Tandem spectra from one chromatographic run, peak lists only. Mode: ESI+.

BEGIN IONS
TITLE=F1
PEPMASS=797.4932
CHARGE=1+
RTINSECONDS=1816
94.998 5
127.140 4
146.982 14
150.137 5
164.921 16
184.073 100
185.077 13
225.939 5
260.732 4
317.668 5
476.218 4
497.279 7
514.189 5
592.565 6
594.938 4
738.550 19
779.584 5
797.497 37
END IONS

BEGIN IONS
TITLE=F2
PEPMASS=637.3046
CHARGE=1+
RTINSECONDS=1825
337.024 7
393.086 16
469.119 4
525.179 43
581.242 100
637.301 14
END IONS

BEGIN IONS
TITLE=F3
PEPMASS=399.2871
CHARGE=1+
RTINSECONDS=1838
143.072 8
199.156 11
255.249 10
279.215 45
299.109 100
339.159 6
353.280 6
381.306 10
399.291 66
END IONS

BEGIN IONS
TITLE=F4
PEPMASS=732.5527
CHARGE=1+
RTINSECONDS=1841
183.967 100
659.276 4
714.040 8
END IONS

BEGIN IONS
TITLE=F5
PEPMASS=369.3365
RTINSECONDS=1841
109.101 5
149.045 7
327.078 100
328.082 7
END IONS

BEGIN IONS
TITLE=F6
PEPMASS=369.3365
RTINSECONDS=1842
85.057 23
163.039 7
203.170 6
215.059 7
243.219 12
267.327 28
281.021 35
283.110 6
285.252 16
287.115 6
309.004 13
313.165 12
323.282 6
327.071 100
333.261 11
339.287 20
351.251 72
352.191 9
END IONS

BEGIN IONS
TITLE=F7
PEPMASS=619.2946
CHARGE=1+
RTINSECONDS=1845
361.082 7
417.170 10
473.275 5
507.284 9
533.255 6
563.267 69
589.308 100
END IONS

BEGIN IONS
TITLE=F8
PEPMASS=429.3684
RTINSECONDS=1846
98.984 100
149.045 8
208.953 55
318.922 9
341.017 20
359.028 29
361.963 4
370.962 8
371.958 5
END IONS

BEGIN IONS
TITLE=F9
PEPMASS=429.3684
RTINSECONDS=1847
208.927 8
297.266 5
318.914 100
341.007 19
371.005 5
402.089 5
END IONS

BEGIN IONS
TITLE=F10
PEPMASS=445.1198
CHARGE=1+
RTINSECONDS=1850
97.100 7
133.086 7
138.994 7
149.044 46
152.991 6
169.107 7
179.036 8
221.165 6
225.044 12
237.839 6
311.294 25
316.855 20
324.988 9
341.017 66
356.900 20
359.028 100
388.967 6
405.790 38
END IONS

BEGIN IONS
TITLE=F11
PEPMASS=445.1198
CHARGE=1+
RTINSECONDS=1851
289.196 4
311.362 14
325.223 8
329.181 6
341.054 10
359.747 4
398.996 8
427.268 26
429.174 100
436.116 9
436.772 7
END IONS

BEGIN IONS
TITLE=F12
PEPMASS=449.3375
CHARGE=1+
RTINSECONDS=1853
329.262 12
358.270 6
361.323 13
365.052 10
376.290 9
386.041 10
388.769 12
390.922 17
391.691 7
393.225 13
405.222 28
407.058 7
420.784 6
421.418 10
426.877 6
431.287 100
432.352 14
433.184 21
END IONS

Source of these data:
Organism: Homo sapiens
Instrument: LTQ Orbitrap Velos
Sample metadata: method: lipidomics LC-MS/MS, positive mode, C18 column, LTQ Orbitrap Velos; material: cultured lung cells, lipid extract; treatment: mock infection; strain: Calu-3; time: 0 h; extract: MPLEx chloroform/methanol, organic phase (lipids)
Project: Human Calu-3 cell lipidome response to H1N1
